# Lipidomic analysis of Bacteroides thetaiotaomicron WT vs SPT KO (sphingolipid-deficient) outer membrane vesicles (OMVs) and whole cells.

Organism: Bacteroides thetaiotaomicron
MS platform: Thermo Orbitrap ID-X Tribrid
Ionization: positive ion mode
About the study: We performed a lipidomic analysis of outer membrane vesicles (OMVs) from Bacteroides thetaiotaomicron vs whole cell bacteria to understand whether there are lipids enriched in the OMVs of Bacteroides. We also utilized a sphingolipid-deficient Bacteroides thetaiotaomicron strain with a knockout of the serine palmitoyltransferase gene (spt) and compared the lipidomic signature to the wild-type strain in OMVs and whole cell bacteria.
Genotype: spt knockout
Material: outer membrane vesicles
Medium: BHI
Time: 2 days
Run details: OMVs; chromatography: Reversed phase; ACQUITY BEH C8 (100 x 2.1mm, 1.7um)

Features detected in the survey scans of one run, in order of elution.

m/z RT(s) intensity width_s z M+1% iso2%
898.755 814 6.1e4 6 - - -
672.805 814 5.7e4 13 - - -
454.867 815 2.3e5 228 - - -
578.792 815 1.4e5 27 - - -
469.329 815 1.1e5 85 - - -
254.910 815 7.1e4 57 - - -
626.797 815 6.8e4 10 - - -
232.928 815 2.3e5 3 - - -
229.937 815 1.2e5 46 - - -
708.750 815 7.5e4 36 - - -
549.841 815 6.2e4 19 - - -
593.839 815 6.2e4 4 - - -
553.824 815 5.5e4 3 - - -
636.816 815 5.5e4 6 - - -
362.886 815 2.1e5 45 - - -
760.799 815 1.2e5 46 - - -
579.823 815 1.1e5 23 - - -
830.768 815 1.1e5 31 - - -
712.791 815 1.0e5 3 - - -
549.829 815 8.1e4 31 - - -
351.896 815 8.0e4 47 - - -
950.912 815 6.7e4 6 - - -
839.739 815 6.6e4 15 - - -
775.263 815 6.4e4 3 - - -
810.785 815 5.6e4 12 - - -
955.866 816 6.9e4 6 - - -
770.774 816 5.6e4 9 - - -
632.822 816 2.0e5 38 - - -
728.783 816 1.4e5 39 - - -
682.795 816 7.8e4 13 - - -
783.759 816 5.1e4 2 - - -
616.825 817 1.7e5 63 - - -
734.749 817 1.7e5 32 - - -
330.896 817 1.2e5 40 - - -
656.798 817 6.5e4 2 - - -
1006.698 817 5.8e4 4 - - -
700.810 817 1.7e5 45 - - -
597.809 817 1.3e5 18 - - -
586.831 817 9.1e4 12 - - -
842.748 817 6.4e4 14 - - -
514.844 817 6.3e4 24 - - -
952.728 817 6.2e4 7 - - -
484.843 817 5.4e4 4 - - -
419.883 817 5.3e4 5 - - -
398.884 817 1.2e5 21 - - -
912.712 817 9.9e4 27 - - -
322.952 817 6.8e4 43 - - -
669.796 817 5.6e4 5 - - -
477.842 817 5.3e4 3 - - -
570.823 817 5.3e4 8 - - -
232.928 818 2.2e5 3 - - -
275.164 818 7.1e4 92 - - -
416.856 818 6.8e4 38 - - -
781.768 818 6.2e4 5 - - -
562.854 818 3.2e5 69 - - -
802.737 818 2.0e5 37 - - -
290.925 818 1.0e5 33 - - -
946.709 818 1.0e5 15 - - -
619.811 818 6.8e4 18 - - -
776.794 818 6.1e4 16 - - -
381.298 818 6.0e4 19 - - -
1068.670 818 5.5e4 5 - - -
956.870 818 5.1e4 6 - - -
447.347 819 6.4e4 83 - - -
689.769 819 5.8e4 50 - - -
316.881 819 5.2e4 14 - - -
452.870 819 3.1e5 229 - - -
462.850 819 2.4e5 90 - - -
584.809 819 2.7e5 76 - - -
746.783 819 1.9e5 41 - - -
709.781 819 9.3e4 25 - - -
1000.682 819 8.1e4 19 - - -
727.767 819 7.4e4 40 - - -
436.851 819 6.1e4 11 - - -
539.838 819 5.7e4 9 - - -
717.776 819 5.5e4 14 - - -
872.756 819 5.3e4 3 - - -
678.796 820 3.2e5 48 - - -
613.817 820 1.2e5 15 - - -
900.732 820 6.9e4 4 - - -
521.852 820 6.4e4 14 - - -
600.817 820 6.2e4 9 - - -
926.728 820 6.2e4 11 - - -
757.757 820 5.8e4 18 - - -
534.859 820 5.2e4 14 - - -
571.856 820 5.9e4 19 - - -
682.794 820 5.5e4 2 - - -
308.936 820 7.4e4 39 - - -
802.787 820 5.9e4 6 - - -
980.699 821 6.7e4 4 - - -
647.811 821 6.7e4 16 - - -
452.395 821 5.2e4 32 - - -
486.867 821 2.0e5 79 - - -
232.928 821 1.9e5 13 - - -
627.799 821 7.7e4 48 - - -
532.830 821 6.4e4 9 - - -
694.785 821 5.8e4 13 - - -
640.817 821 5.2e4 16 - - -
587.549 821 5.1e4 3 - - -
630.841 822 1.3e5 59 - - -
